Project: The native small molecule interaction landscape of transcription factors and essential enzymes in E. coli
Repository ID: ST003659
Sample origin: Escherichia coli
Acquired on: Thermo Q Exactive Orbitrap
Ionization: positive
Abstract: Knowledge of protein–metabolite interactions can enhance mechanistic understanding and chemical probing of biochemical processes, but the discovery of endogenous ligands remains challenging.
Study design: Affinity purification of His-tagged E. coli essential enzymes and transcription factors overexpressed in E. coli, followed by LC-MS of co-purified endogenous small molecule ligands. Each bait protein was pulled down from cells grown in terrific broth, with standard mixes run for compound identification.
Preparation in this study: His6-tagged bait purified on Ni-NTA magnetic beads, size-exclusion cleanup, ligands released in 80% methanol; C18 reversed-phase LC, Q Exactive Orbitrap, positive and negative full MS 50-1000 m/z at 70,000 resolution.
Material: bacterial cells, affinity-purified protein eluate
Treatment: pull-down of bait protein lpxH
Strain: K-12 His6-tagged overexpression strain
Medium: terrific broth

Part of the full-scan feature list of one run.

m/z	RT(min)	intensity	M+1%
950.737	1.10	5.5e5	-
1304.704	1.10	5.5e5	22
1030.774	1.10	5.4e5	-
866.725	1.10	5.2e5	-
870.698	1.10	5.1e5	-
1034.720	1.10	5.0e5	-
398.884	1.10	4.9e5	-
1180.702	1.10	4.9e5	-
910.721	1.10	4.7e5	-
1264.684	1.10	4.5e5	-
1114.756	1.10	4.1e5	-
862.810	1.10	4.0e5	-
386.886	1.10	3.8e5	-
1082.625	1.10	3.7e5	-
1140.683	1.10	3.2e5	-
248.930	1.10	3.2e5	-
1078.683	1.10	3.0e5	-
888.708	1.10	2.9e5	-
532.869	1.10	2.9e5	-
1432.645	1.10	2.9e5	-
620.796	1.10	2.7e5	-
1188.592	1.10	2.6e5	-
815.907	1.10	2.5e5	-
1246.646	1.10	2.5e5	-
537.981	1.10	2.3e5	-
1400.519	1.10	2.3e5	-
822.741	1.10	2.1e5	-
1294.555	1.10	2.0e5	-
972.718	1.10	2.0e5	-
382.889	1.10	2.0e5	-
576.833	1.10	1.9e5	-
178.158	1.10	1.8e5	-
1162.665	1.10	1.8e5	-
1494.645	1.10	1.8e5	-
1169.870	1.10	1.7e5	-
1206.630	1.10	1.7e5	-
290.883	1.10	1.7e5	-
1308.646	1.10	1.7e5	-
1107.870	1.10	1.7e5	-
528.848	1.10	1.7e5	-
638.832	1.10	1.6e5	-
353.035	1.10	1.6e5	-
1330.627	1.10	1.6e5	-
744.796	1.10	1.5e5	-
1250.591	1.10	1.3e5	-
1454.624	1.10	1.1e5	-
396.847	1.10	1.0e5	-
314.902	1.12	5.0e6	4
592.801	1.12	3.1e6	6
614.809	1.12	2.8e6	8
136.112	1.12	2.2e6	12
150.127	1.12	1.7e6	13
720.773	1.12	1.6e6	9
764.736	1.12	1.5e6	6
1052.756	1.12	1.1e6	19
760.792	1.12	9.8e5	-
990.756	1.12	9.2e5	17
742.755	1.12	9.0e5	-
1158.720	1.12	8.5e5	21
1096.721	1.12	5.7e5	-
526.830	1.12	5.3e5	-
1016.656	1.12	4.4e5	-
1100.666	1.12	4.4e5	-
1122.619	1.12	4.2e5	-
1348.666	1.12	3.7e5	-
1056.701	1.12	3.5e5	-
1410.665	1.12	3.3e5	-
356.912	1.12	3.2e5	-
1224.663	1.12	2.7e5	-
164.143	1.12	2.6e5	-
492.850	1.12	2.6e5	-
848.719	1.12	2.4e5	-
1286.663	1.12	2.2e5	-
1060.645	1.12	2.2e5	-
994.701	1.12	2.1e5	-
1144.627	1.12	2.0e5	-
753.906	1.12	2.0e5	-
709.915	1.12	1.9e5	-
235.139	1.12	1.8e5	-
1392.624	1.12	1.8e5	-
144.138	1.12	1.6e5	-
196.940	1.12	1.5e5	-
1023.888	1.12	1.4e5	-
184.058	1.12	8.6e4	-
946.792	1.14	3.8e5	-
140.959	1.14	3.1e5	-
1228.588	1.14	2.5e5	-
1202.683	1.14	2.3e5	-
1370.646	1.14	1.8e5	-
700.833	1.14	1.6e5	-
142.966	1.14	1.5e5	-
371.046	1.14	1.4e5	-
1184.645	1.14	1.3e5	-
148.111	1.14	1.1e5	-
224.086	1.14	9.1e4	-
186.109	1.16	3.2e6	9
125.113	1.16	3.3e5	-
718.832	1.16	1.7e5	-
253.931	1.16	1.4e5	-
295.237	1.16	1.2e5	-
162.127	1.16	1.0e5	-
572.850	1.18	2.0e5	-
955.686	1.18	1.4e5	-
128.993	1.18	1.4e5	-
116.143	1.20	1.2e6	11
1001.906	1.20	1.8e5	-
170.177	1.20	1.3e5	-
1026.731	1.20	1.1e5	-
224.881	1.22	2.4e5	-
330.845	1.22	1.4e5	-
186.221	1.22	9.5e4	-
304.026	1.24	9.8e4	-
183.185	1.26	4.2e5	-
250.891	1.26	1.7e5	-
164.920	1.26	8.5e4	-
160.133	1.26	8.4e4	-
415.036	1.26	8.3e4	-
290.852	1.28	2.5e5	-
199.216	1.30	2.2e5	-
162.906	1.30	9.3e4	-
136.112	1.40	9.8e5	-
384.011	1.40	1.0e5	-
118.157	1.46	2.7e5	-
184.888	1.48	4.1e5	-
260.063	1.48	1.6e5	-
235.139	1.48	1.3e5	-
363.183	1.48	1.2e5	-
108.081	1.48	8.2e4	-
282.044	1.50	1.5e5	-
257.219	1.54	9.1e5	16
297.212	1.54	3.2e5	16
118.157	1.56	2.4e5	-
118.089	1.62	2.1e5	-
203.242	1.75	9.1e4	-
265.363	1.81	1.4e5	-
154.922	2.09	1.0e5	-
184.919	2.09	1.0e5	-
356.855	2.11	8.3e4	-
290.883	2.13	1.4e5	-
250.891	2.16	1.5e5	-
144.927	2.18	5.2e5	-
155.920	2.20	1.0e5	-
203.243	2.24	9.4e4	-
118.089	2.28	1.3e5	-
261.884	2.28	7.9e4	-
115.964	2.31	9.3e4	-
492.403	2.37	1.7e5	34
265.134	2.37	1.5e5	-
265.367	2.37	8.9e4	-
709.150	2.41	1.3e5	-
126.127	2.41	1.0e5	-
217.048	2.43	1.2e5	-
177.055	2.50	2.7e5	-
321.167	2.52	3.4e5	18
279.084	2.52	8.6e4	-
216.050	2.54	1.0e5	-
235.331	2.54	8.1e4	-
265.130	2.60	1.2e5	-
261.073	2.60	7.8e4	-
203.243	2.63	1.2e5	-
362.194	2.71	1.8e5	-
164.127	2.73	2.3e5	-
265.361	2.73	1.5e5	-
120.138	2.73	9.2e4	-
218.082	2.75	3.1e5	-
304.096	2.75	1.4e5	-
118.156	2.78	1.7e5	-
116.962	2.78	1.2e5	-
323.163	2.82	1.6e5	-
302.100	2.84	3.4e5	-
293.172	2.84	1.1e5	-
157.988	2.86	1.5e5	-
199.073	2.90	1.1e5	-
364.189	2.93	7.8e4	-
203.248	2.95	3.7e5	-
192.052	2.97	8.0e4	-
298.017	2.97	7.8e4	-
265.365	3.01	1.4e5	-
156.078	3.01	1.1e5	-
266.251	3.05	2.3e7	-
258.216	3.16	1.0e5	-
265.133	3.20	1.6e5	-
118.088	3.22	2.2e5	-
118.157	3.29	1.8e5	-
118.156	3.46	2.0e5	-
118.089	3.48	1.9e5	-
164.127	3.52	2.3e5	-
199.216	3.59	4.3e5	18
150.127	3.59	2.6e5	-
118.156	3.59	2.5e5	-
183.185	3.59	1.6e5	-
265.362	3.59	1.5e5	-
235.333	3.59	1.3e5	-
353.207	3.59	1.3e5	-
156.990	3.59	1.3e5	-
203.243	3.61	1.1e5	-
235.144	3.78	1.0e5	-
118.158	3.80	1.1e5	-
118.090	3.84	1.3e5	-
265.137	3.84	9.9e4	-
170.177	3.93	2.7e5	-
118.088	3.93	2.1e5	-
203.243	3.93	1.1e5	-
116.143	3.99	2.0e5	-
128.953	4.01	8.9e5	-
235.331	4.01	1.0e5	-
118.088	4.08	2.0e5	-
118.157	4.14	2.2e5	-
268.256	4.21	1.8e5	-
265.136	4.23	9.2e4	-
118.089	4.35	2.4e5	-
235.142	4.35	1.2e5	-
403.176	4.46	2.8e5	-
265.366	4.46	9.9e4	-
469.148	4.48	1.4e5	-
363.183	4.50	2.6e5	-
265.136	4.59	1.3e5	-
178.158	4.61	2.1e5	-
203.243	4.61	1.1e5	-
369.313	4.69	1.9e5	-
118.087	4.74	2.2e5	-
265.130	4.74	1.2e5	-
480.298	4.74	1.1e5	-
164.143	4.78	1.2e5	-
118.157	4.80	2.0e5	-
118.156	4.93	2.9e5	-
235.334	4.95	1.5e5	-
235.139	4.95	1.1e5	-
265.248	5.01	1.6e8	-
267.254	5.01	1.7e6	-
220.246	5.01	7.8e4	-
297.212	5.08	6.5e5	17
377.178	5.14	9.1e4	-
265.360	5.16	1.1e5	-
235.141	5.18	1.7e5	-
183.149	5.23	9.0e4	-
300.264	5.25	1.1e5	-
319.167	5.35	1.5e5	-
317.219	5.35	8.3e4	-
265.134	5.37	1.5e5	-
118.088	5.42	2.8e5	-
265.359	5.42	1.1e5	-
123.091	5.42	8.6e4	-
366.149	5.44	9.3e4	-
536.234	5.46	9.7e4	-
383.329	5.52	1.3e5	-
369.150	5.52	1.1e5	-
116.143	5.61	6.1e6	7
279.263	5.61	1.6e5	-
235.336	5.63	1.0e5	-
265.366	5.63	9.9e4	-
587.365	5.67	8.2e4	-
141.107	5.71	2.1e5	-
265.132	5.73	1.6e5	-
146.153	5.78	1.0e5	-
124.109	5.80	2.3e5	-
403.176	5.84	2.3e5	-
140.104	5.86	3.4e6	-
178.158	5.86	2.8e5	-
246.068	5.86	2.1e5	-
286.061	5.86	1.8e5	-
235.141	5.86	1.8e5	-
480.298	5.86	1.2e5	-
128.953	5.88	5.6e5	-
118.088	5.88	3.2e5	-
469.147	5.88	8.6e4	-
180.096	5.90	4.2e5	-
363.183	5.92	2.4e5	22
118.156	5.95	3.0e5	-
297.212	5.97	6.4e5	-
186.110	5.97	1.8e5	-
235.332	5.97	1.6e5	-
257.219	5.99	3.7e6	-
342.197	6.01	8.4e4	-
265.362	6.03	1.5e5	-
397.137	6.12	9.7e4	-
386.373	6.16	1.8e5	-
192.174	6.16	8.8e4	-
118.087	6.20	3.0e5	-
235.331	6.20	1.6e5	-
265.131	6.20	1.2e5	-
324.169	6.20	7.9e4	-
118.156	6.24	2.8e5	-
397.344	6.24	2.3e5	-
1067.416	6.24	8.2e4	-
209.201	6.37	1.6e5	-
118.087	6.43	1.7e5	-
118.157	6.45	4.3e5	-
265.363	6.45	1.5e5	-
203.243	6.47	1.4e5	-
238.245	6.49	1.4e5	-
321.183	6.53	2.0e6	-
235.144	6.53	2.6e5	-
218.189	6.53	1.1e5	-
118.155	6.55	2.4e5	-
361.149	6.57	3.1e5	-
124.109	6.57	1.1e5	-
425.376	6.59	7.4e5	-
367.148	6.59	5.1e5	-
192.174	6.59	1.2e5	-
458.338	6.64	4.8e5	-
516.315	6.64	8.5e4	-
118.088	6.66	4.4e5	-
483.382	6.68	1.1e5	-
1067.353	6.70	1.6e5	-
490.328	6.70	1.1e5	-
366.149	6.72	2.4e5	-
369.150	6.72	2.2e5	-
235.145	6.72	1.8e5	-
365.147	6.74	3.3e5	-
425.376	6.76	3.4e6	26
441.371	6.76	6.8e5	-
364.148	6.76	3.3e5	-
235.330	6.76	2.9e5	-
363.147	6.76	2.1e5	-
265.131	6.76	1.3e5	-
186.110	6.78	1.0e5	-
118.157	6.82	5.8e5	-
534.354	6.82	2.4e5	-
403.109	6.84	1.2e5	-
116.143	6.86	2.8e6	-
322.185	6.86	3.4e5	-
123.091	6.86	1.1e5	-
353.207	6.88	1.8e5	-
578.380	6.90	3.6e5	-
363.131	6.90	9.2e4	-
492.403	6.90	8.5e4	-
117.147	6.95	2.6e5	-
118.090	6.95	2.3e5	-
118.096	6.95	1.2e5	-
381.127	6.95	1.1e5	-
638.401	6.95	9.5e4	-
622.406	6.97	2.7e5	-
203.248	7.01	2.7e5	-
666.432	7.01	1.9e5	-
118.091	7.01	1.4e5	-
265.365	7.01	8.8e4	-
118.088	7.05	6.3e5	-
118.155	7.05	2.7e5	-
359.133	7.05	8.9e4	-
319.167	7.07	2.5e5	-
203.243	7.07	1.5e5	-
293.243	7.09	1.1e5	-
141.107	7.11	1.8e5	-
400.110	7.11	1.2e5	-
363.131	7.11	1.1e5	-
232.087	7.11	1.1e5	-
378.128	7.11	9.1e4	-
235.142	7.13	4.4e5	-
365.133	7.13	1.5e5	-
117.986	7.13	1.2e5	-
255.219	7.13	9.7e4	-
118.172	7.13	9.0e4	-
343.295	7.15	1.3e6	17
460.410	7.15	9.1e5	-
444.415	7.15	4.7e5	-
292.180	7.15	1.0e5	-
516.316	7.21	1.9e5	-
468.331	7.21	1.5e5	-
501.408	7.23	7.1e6	34
517.402	7.23	2.0e6	35
533.397	7.23	1.1e6	32
523.374	7.23	3.9e5	45
652.416	7.23	1.7e5	-
118.259	7.23	1.3e5	-
622.406	7.23	1.2e5	-
469.403	7.25	2.1e8	26
485.397	7.25	4.9e7	29
501.392	7.25	1.7e7	28
390.264	7.25	4.8e5	-
441.371	7.25	3.4e5	-
475.613	7.25	1.5e5	-
265.134	7.25	1.5e5	-
574.264	7.27	5.1e5	-
235.330	7.27	3.0e5	-
265.360	7.27	1.4e5	-
877.814	7.27	9.5e4	-
118.020	7.27	8.6e4	-
813.558	7.29	1.5e5	-
409.161	7.31	1.2e6	-
526.276	7.31	1.0e6	-
754.483	7.31	1.7e5	-
141.102	7.31	1.6e5	-
488.300	7.33	2.7e6	32
525.428	7.33	1.7e6	-
527.423	7.33	2.0e5	-
799.542	7.35	4.7e5	38
600.446	7.35	3.2e5	-
118.259	7.35	1.4e5	-
118.092	7.35	8.8e4	-
515.423	7.37	1.2e7	31
531.418	7.37	2.7e6	34
547.413	7.37	1.7e6	39
644.472	7.37	2.7e5	-
842.537	7.37	1.2e5	-
483.418	7.39	4.1e5	-
688.498	7.39	2.0e5	-
297.211	7.39	1.3e5	-
121.130	7.41	9.2e4	-
914.678	7.45	2.9e6	51
